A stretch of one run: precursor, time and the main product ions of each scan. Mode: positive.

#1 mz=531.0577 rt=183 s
strong (>30%): 86.0977 110.0726 129.1039 136.0771 148.0629 185.0592 226.1227 231.1270 431.9352 519.3239

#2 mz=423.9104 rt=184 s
strong (>30%): 84.0456 86.0969 110.0723 120.0824 129.1028 217.1372 231.1273
medium (5-30%): 101.0722 102.0560 251.1560

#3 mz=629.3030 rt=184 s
strong (>30%): 136.0772 143.1197 171.1151 250.1224 285.1602 357.2193
medium (5-30%): 183.1513 233.0958 278.1168 345.1499

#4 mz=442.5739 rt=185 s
strong (>30%): 84.0451 86.0972 110.0722 120.0818 129.1034 130.0508 197.1312 206.1210 215.1424 217.1369

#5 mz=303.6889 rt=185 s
strong (>30%): 120.0821 129.1034
medium (5-30%): 84.0454 84.0817 86.0975 110.0976 222.1264 239.1549 240.1380 258.1642

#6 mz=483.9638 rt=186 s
strong (>30%): 129.1036
medium (5-30%): 84.0818 86.0973 130.0514 130.1068 136.0768 147.0778 216.1372 226.1583 240.1374

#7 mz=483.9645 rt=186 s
strong (>30%): 129.1037
medium (5-30%): 84.0815 86.0973 130.0510 130.1068 136.0773 147.0782 226.1579 240.1378 481.2699

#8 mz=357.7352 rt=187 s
strong (>30%): 84.0814 86.0973 129.1039
medium (5-30%): 110.0725 120.0828 130.1072 141.1038 183.1160 197.1684 224.1801

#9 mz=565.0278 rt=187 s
strong (>30%): 86.0974 110.0726 129.1037 136.0775 156.0787 182.0836 215.1422 240.1387
medium (5-30%): 373.1795 492.7511

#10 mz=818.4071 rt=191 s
strong (>30%): 326.1767 493.2377 818.4066
medium (5-30%): 169.1361 197.1317 217.1371 245.1326 249.1137 475.2270 494.2407

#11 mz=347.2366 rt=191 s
strong (>30%): 84.0818 129.1036 136.0773 253.1701
medium (5-30%): 70.0662 84.0456 86.0973 185.1062 225.1744 270.1969

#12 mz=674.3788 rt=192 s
strong (>30%): 129.1039 200.1059 201.0898 216.1011 226.1228 354.2197 425.2576 530.3020 643.3873 671.3518

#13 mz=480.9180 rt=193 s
strong (>30%): 84.0456 110.0725 129.1040 130.0516 136.0775 181.0634 217.0857 217.1374 245.0813
medium (5-30%): 147.0782

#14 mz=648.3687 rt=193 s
strong (>30%): 216.1015 233.1538 285.1246 303.1357 398.2103
medium (5-30%): 105.0673 173.1314 215.1426 302.1762 517.2706

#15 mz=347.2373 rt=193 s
strong (>30%): 84.0819 129.1040 136.0778 253.1706
medium (5-30%): 70.0661 84.0458 86.0973 185.1055 225.1749 270.1977

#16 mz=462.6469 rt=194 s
strong (>30%): 84.0819 129.1042 136.0778 183.1528 253.1713 405.2567
medium (5-30%): 86.0976 181.1361 270.1967 292.1360

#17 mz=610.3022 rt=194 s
strong (>30%): 86.0973 136.0775 171.1158 300.1602
medium (5-30%): 143.1196 165.0579 182.0838 227.1184 262.0760 279.1027

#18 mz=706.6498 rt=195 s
strong (>30%): 129.1040 130.0516 147.0782 173.1316 201.1272 226.1227 354.2209 425.2592 524.3292
medium (5-30%): 183.1519

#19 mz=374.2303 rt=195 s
strong (>30%): 120.0823 129.1037 136.0771 241.1324
medium (5-30%): 70.0665 84.0812 86.0984 115.0878 258.1606 292.1674

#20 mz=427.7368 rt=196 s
strong (>30%): 120.0818 136.0772 285.1715 404.2466
medium (5-30%): 84.0450 129.1043 132.1033 157.1104 240.1483 257.1769

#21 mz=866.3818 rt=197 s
strong (>30%): 313.1555 517.2488
medium (5-30%): 136.0772 242.1171 285.1603 350.1406 518.2520 662.2886 680.3146 866.3817

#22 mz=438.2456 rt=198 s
strong (>30%): 147.0456 204.1049 292.2063
medium (5-30%): 119.0502 148.0484 205.1080 221.1317 275.1796 293.2105 438.2458

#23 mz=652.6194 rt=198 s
strong (>30%): 129.1032 130.0514 147.0782 216.1010 216.1376 226.1221 354.2182 530.3005 643.3861
medium (5-30%): 425.2574

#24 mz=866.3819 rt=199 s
strong (>30%): 313.1554 517.2488 518.2518
medium (5-30%): 136.0773 242.1171 285.1602 350.1398 662.2878 680.3134 866.3818

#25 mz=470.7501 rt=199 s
strong (>30%): 136.0772
medium (5-30%): 137.0807 165.0567 182.0836 183.1517 211.1469 235.1472 247.1111 268.1694 351.2088

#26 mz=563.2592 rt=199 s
strong (>30%): 120.0820 136.0771 207.1158 329.1553
medium (5-30%): 121.0850 137.0805 182.0837 208.1189 235.1114 283.1487

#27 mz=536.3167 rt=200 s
strong (>30%): 86.0973 131.1191 136.0773 225.1267 242.1537 295.1695
medium (5-30%): 208.1002 247.1120 264.1376 405.2196

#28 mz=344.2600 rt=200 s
strong (>30%): 86.0978 185.1667
medium (5-30%): 72.0819 84.0828 129.1025 136.0774 163.0786 164.0853 186.1687 231.1714

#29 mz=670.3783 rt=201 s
strong (>30%): 129.1037 200.1056 201.0900 216.1010 216.1375 226.1218 354.2185 425.2590 530.3023 643.3864

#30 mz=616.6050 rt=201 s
strong (>30%): 129.1032 200.1056 201.0898 216.1376 226.1211 315.2068 428.2918
medium (5-30%): 169.1358 354.2194 425.2587

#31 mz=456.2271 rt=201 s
strong (>30%): 120.0819 129.1031 167.0838 185.0947 217.1369 226.1579 233.0993 310.1807 407.2343
medium (5-30%): 136.0768

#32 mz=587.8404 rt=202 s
strong (>30%): 110.0724 158.0944 186.0900 285.1602 348.2084
medium (5-30%): 129.1039 141.0671 226.1216 313.1552 543.3195

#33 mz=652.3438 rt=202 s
strong (>30%): 211.1476 279.1382
medium (5-30%): 136.0772 183.1516 233.1308 261.1272 280.1415 374.2129 442.2036 652.3430

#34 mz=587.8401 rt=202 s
strong (>30%): 110.0723 141.0678 158.0943 186.0897 226.1215 285.1590 348.2083
medium (5-30%): 129.1041 212.1039 313.1542

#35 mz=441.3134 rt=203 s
strong (>30%): 183.1516 211.1466
medium (5-30%): 70.0656 86.0971 110.0732 120.0816 147.0460 184.1549 199.1825 231.1748

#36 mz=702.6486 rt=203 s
strong (>30%): 130.0511 147.0779 173.1305 201.1258 226.1216 354.2187
medium (5-30%): 129.1036 216.1006 425.2568 524.3267

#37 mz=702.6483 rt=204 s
strong (>30%): 129.1036 130.0509 147.0779 173.1305 201.1260 226.1217 354.2188
medium (5-30%): 198.1268 425.2574 524.3258

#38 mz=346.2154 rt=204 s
strong (>30%): 86.0974 110.0727 120.0812 129.1030
medium (5-30%): 84.0818 157.1351 176.1199 226.1230 251.1521 339.2073

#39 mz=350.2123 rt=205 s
strong (>30%): 120.0816
medium (5-30%): 121.0853 129.1031 132.1035 191.1201 203.1428
weak (<5%): 86.0977 103.0555

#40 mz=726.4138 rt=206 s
strong (>30%): 130.0505 147.0779 169.1355 185.1670 197.1315 213.1622 226.1213 354.2185 425.2564 524.3270

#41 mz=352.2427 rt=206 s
strong (>30%): 84.0820 86.0975 110.0724 120.0816 129.1032
medium (5-30%): 136.0761 152.1457 166.0618 184.0733 195.0910

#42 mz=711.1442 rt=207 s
strong (>30%): 120.0810 129.1038 166.0879 226.1223 237.1258 354.2200 524.3275 530.3006 632.3813 643.3854

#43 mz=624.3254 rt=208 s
strong (>30%): 622.0365
medium (5-30%): 245.0799 540.0125
weak (<5%): 86.0977 132.1032 217.0837 219.1361 477.9943 558.0232

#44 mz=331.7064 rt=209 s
strong (>30%): 86.0967 113.1079 120.0813 141.1032 155.1190 175.1205 253.1684 288.2057 305.1638 322.1907

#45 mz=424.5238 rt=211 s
strong (>30%): 110.0706 120.0815
medium (5-30%): 84.0454 86.0971 129.1030 166.0865 169.1317 180.1035 187.1444 197.1301

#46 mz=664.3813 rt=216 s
strong (>30%): 86.0959 199.1799 227.1751 300.1550
medium (5-30%): 187.0706 284.1963 385.2440 413.2390 488.2817 664.3807

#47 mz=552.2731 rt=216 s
strong (>30%): 136.0747 299.1384
medium (5-30%): 165.0534 182.0802 183.1486 211.1435 268.1642 293.1127 327.1323 351.2023

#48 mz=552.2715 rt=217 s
strong (>30%): 136.0742 299.1374
medium (5-30%): 165.0531 182.0798 183.1481 211.1421 268.1641 292.1266 293.1125 327.1316

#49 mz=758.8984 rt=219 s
strong (>30%): 344.1792 588.2978
medium (5-30%): 217.1314 227.1005 245.1259 268.1635 326.1683 345.1819 491.2464 589.3008

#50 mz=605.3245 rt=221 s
strong (>30%): 136.0734 155.0792 181.0951
medium (5-30%): 127.0843 159.0895 175.1167 183.1470 268.1620 464.7490 530.3359

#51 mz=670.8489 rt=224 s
strong (>30%): 136.0740 217.1320 235.1424 245.1266 417.7252 470.2326 539.7848
medium (5-30%): 263.1375 418.2265 540.2845

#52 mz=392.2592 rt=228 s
strong (>30%): 120.0816
medium (5-30%): 86.0970 121.0847 233.1673 245.1885

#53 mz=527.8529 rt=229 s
strong (>30%): 86.0966 129.1030 132.1024 187.1451 199.1826 233.1517
medium (5-30%): 169.1335 215.1412 382.2486 468.3590

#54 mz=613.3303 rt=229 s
strong (>30%): 120.0814 156.0783 159.0931 173.1301 201.1248 217.1359 219.1506 300.1946 337.2275 520.2934

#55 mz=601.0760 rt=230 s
strong (>30%): 86.0980 110.0729 136.0784 165.0580 182.0849 185.1685 225.1024 269.1201
medium (5-30%): 166.0643 237.1396

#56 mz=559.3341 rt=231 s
strong (>30%): 144.0832 171.0950 266.1185 327.1521
medium (5-30%): 172.0981 182.0634 184.0756 199.0900 310.1253 351.2102

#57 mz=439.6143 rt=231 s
strong (>30%): 120.0833 129.1047
medium (5-30%): 84.0822 86.0984 121.0863 166.0896 228.1401 229.0986 242.1926 342.1865

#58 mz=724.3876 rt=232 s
strong (>30%): 169.1374 197.1331 233.1552 326.1793 542.7645
medium (5-30%): 86.0981 215.1442 475.2314 543.2654 570.3064

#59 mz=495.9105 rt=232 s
strong (>30%): 70.0673 120.0832 169.1374
medium (5-30%): 86.0977 129.1055 197.1334 201.1284 217.1375 394.1615 494.2829

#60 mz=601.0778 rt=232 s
strong (>30%): 86.0978 199.1852 227.1808 284.2040 300.1621 413.2496
medium (5-30%): 212.0965 229.1236 246.1504 343.1712

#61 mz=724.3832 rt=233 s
strong (>30%): 169.1361 197.1320 233.1542 326.1775
medium (5-30%): 86.0977 215.1432 327.1781 475.2278 542.7609 570.3035

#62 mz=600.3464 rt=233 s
strong (>30%): 86.0979 199.1840 207.1169 227.1792 300.1611 413.2474
medium (5-30%): 171.1153 212.0956 229.1217 284.2020

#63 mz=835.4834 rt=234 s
strong (>30%): 86.0978 136.0777 227.1067 242.1545 283.1489 311.1447 358.2039 359.2085 370.2155 835.4828

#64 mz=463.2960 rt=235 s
strong (>30%): 120.0812 191.1194 219.1145
medium (5-30%): 86.0969 121.0844 192.1224 220.1175 233.1665 245.1881
weak (<5%): 261.1621

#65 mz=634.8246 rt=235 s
strong (>30%): 279.1363
medium (5-30%): 70.0655 228.1367 233.1304 243.1109 280.1388 357.1539 359.2087 470.2401 617.3090

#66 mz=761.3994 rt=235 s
strong (>30%): 120.0812 323.1741 380.1754 392.1967 410.2063 485.2444 640.3709 673.3480 682.3563 747.8762

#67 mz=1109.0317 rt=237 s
strong (>30%): 212.1027 415.2341 950.9581 951.4598 1109.0317
medium (5-30%): 183.1489 211.1438 416.2373 845.4092 951.9612

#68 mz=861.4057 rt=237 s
strong (>30%): 299.1391 327.1339 350.1711
medium (5-30%): 136.0752 157.0967 185.0916 253.1178 328.1368 351.1740 426.2017

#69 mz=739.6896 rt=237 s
strong (>30%): 183.1487 188.0703 205.0970 212.1026
medium (5-30%): 86.0962 146.0589 159.0914 189.0735 211.1438 415.2333

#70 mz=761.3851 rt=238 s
strong (>30%): 269.1046 295.1365 323.1680 380.1672 392.1884 397.1608 410.1984 485.2339 640.3586 682.3416

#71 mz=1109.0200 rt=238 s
strong (>30%): 212.1001 415.2293 950.9476 951.4493 1109.0184
medium (5-30%): 183.1468 211.1416 416.2333 422.2343 951.9514

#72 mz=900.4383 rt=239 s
strong (>30%): 323.1680 392.1885 410.1982 491.2541 640.3594 641.3615
medium (5-30%): 120.0791 295.1374 395.2253 526.2637

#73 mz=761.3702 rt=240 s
strong (>30%): 120.0764 244.1217 269.0976 323.1610 380.1602 392.1803 410.1904 485.2253 640.3464 673.3197

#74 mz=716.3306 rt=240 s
strong (>30%): 136.0705 233.1211 261.1151 345.1337 442.1837 617.2851
medium (5-30%): 357.1406 443.1873 470.2186 504.2056

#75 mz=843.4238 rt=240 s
strong (>30%): 116.0665 136.0708 217.1177 235.1365 245.1208 263.1307 308.1862 391.2222 537.2858 638.3319

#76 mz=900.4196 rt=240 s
strong (>30%): 323.1621 392.1813 410.1913 491.2474 640.3464 641.3495
medium (5-30%): 212.1324 395.2156 526.2543 543.2956

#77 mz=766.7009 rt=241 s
strong (>30%): 244.1219 323.1599 388.1572 392.1812 690.3242
medium (5-30%): 147.0709 245.1235 410.1900 493.2231 640.3517

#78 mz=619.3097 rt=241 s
strong (>30%): 120.0754 217.1249 219.1403 227.0934 247.1340 326.1582
medium (5-30%): 204.1261 245.1186 351.1884 460.7295

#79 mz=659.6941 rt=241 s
strong (>30%): 129.0964 130.0588 159.0849 200.1318 439.7290 496.2676
medium (5-30%): 231.1609 298.1066 539.2924 595.8298

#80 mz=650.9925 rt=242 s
strong (>30%): 120.0754 217.1245 219.1403 227.0936 247.1342
medium (5-30%): 136.0697 159.0847 169.0905 326.1574 417.1609

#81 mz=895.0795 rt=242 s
strong (>30%): 601.3110
medium (5-30%): 323.1586 392.1775 395.2134 410.1877 491.2417 602.3136 640.3416 641.3434 700.3749

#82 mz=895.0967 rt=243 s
strong (>30%): 601.3213
medium (5-30%): 323.1639 342.1740 392.1842 410.1947 455.2557 602.3237 640.3520 641.3556 700.3867

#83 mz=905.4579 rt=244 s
strong (>30%): 344.1745 588.2897
medium (5-30%): 217.1284 227.0975 245.1225 345.1771 562.2908 589.2929 659.3256 905.4581

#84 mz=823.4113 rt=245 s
strong (>30%): 120.0786 295.1370 323.1677 392.1891 410.1997 473.2066 578.2737 640.3591 775.3801
medium (5-30%): 578.7761

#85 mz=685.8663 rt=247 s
strong (>30%): 166.0509 171.1470 199.1418 227.0997 265.1190 455.2608 491.2116 583.3181
medium (5-30%): 342.1773 584.3198

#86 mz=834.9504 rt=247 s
strong (>30%): 136.0739 181.0946 229.1525 292.1258 421.1666 834.9491
medium (5-30%): 169.1316 197.1262 624.8689 625.3687

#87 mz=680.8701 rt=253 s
strong (>30%): 229.1521
medium (5-30%): 110.0693 189.0850 217.0799 230.1552 251.1479 316.1465
weak (<5%): 171.0740 183.1474 672.3110

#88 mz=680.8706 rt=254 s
strong (>30%): 229.1524
medium (5-30%): 110.0699 189.0849 217.0797 230.1551 251.1474 316.1471
weak (<5%): 171.0742 559.2283 672.3109

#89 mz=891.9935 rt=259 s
strong (>30%): 136.0737 181.0951 292.1266 342.2355 421.1674 891.9937
medium (5-30%): 169.1315 197.1263 681.4112 681.9131

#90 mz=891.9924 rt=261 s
strong (>30%): 136.0733 169.1318 181.0941 197.1260 292.1263 342.2361 392.1902 421.1666 681.4089 891.9894

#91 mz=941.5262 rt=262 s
strong (>30%): 136.0735 292.1259 421.1672 941.5267
medium (5-30%): 181.0948 441.3021 730.3690 730.9441 825.9438 826.4453

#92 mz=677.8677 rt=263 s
strong (>30%): 150.0560 171.1470 199.1419 227.0997 342.1778 455.2595 583.3165
medium (5-30%): 199.1051 475.2162 584.3204

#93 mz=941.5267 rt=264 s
strong (>30%): 136.0735 292.1260 421.1674 941.5273
medium (5-30%): 181.0949 441.3027 730.3694 730.9448 825.9447 826.4464

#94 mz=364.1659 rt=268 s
strong (>30%): 120.0792 326.1409
medium (5-30%): 103.0527 121.0818 222.0997 285.1251 317.1344 349.1452
weak (<5%): 262.1212 341.1475

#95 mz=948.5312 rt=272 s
strong (>30%): 136.0739 279.1311 292.1265 307.1256 435.1827 441.3036 948.5310
medium (5-30%): 181.0949 436.1707 730.9435

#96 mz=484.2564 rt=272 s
strong (>30%): 151.0732
medium (5-30%): 136.0739 152.0760 175.0731 191.1040 217.0855 271.1640 289.1773
weak (<5%): 279.1310 292.1292

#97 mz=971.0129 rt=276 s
strong (>30%): 166.0508 217.1308 227.1021 235.1423 265.1188 296.1954 491.2118 583.3161 638.3451
medium (5-30%): 584.3198

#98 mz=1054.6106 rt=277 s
strong (>30%): 647.3340 1054.6110
medium (5-30%): 136.0737 227.1732 292.1263 421.1681 441.3032 518.2925 534.2511 648.3373

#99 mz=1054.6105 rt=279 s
strong (>30%): 227.1731 292.1259 421.1676 441.3027 647.3328 1054.6094
medium (5-30%): 136.0736 199.1782 518.2927 648.3371

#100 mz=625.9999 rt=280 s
strong (>30%): 623.0251
medium (5-30%): 159.0894 188.0687 205.0945 211.1415 292.1264 540.9999 622.0239 624.0271
weak (<5%): 217.0814

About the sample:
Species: Mus musculus
Mass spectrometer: impact
Sample: method: C18 RP-UHPLC, Bruker Maxis Impact, positive mode LC-MS/MS
Keywords: GNPS, Metabolomics, mus musculus
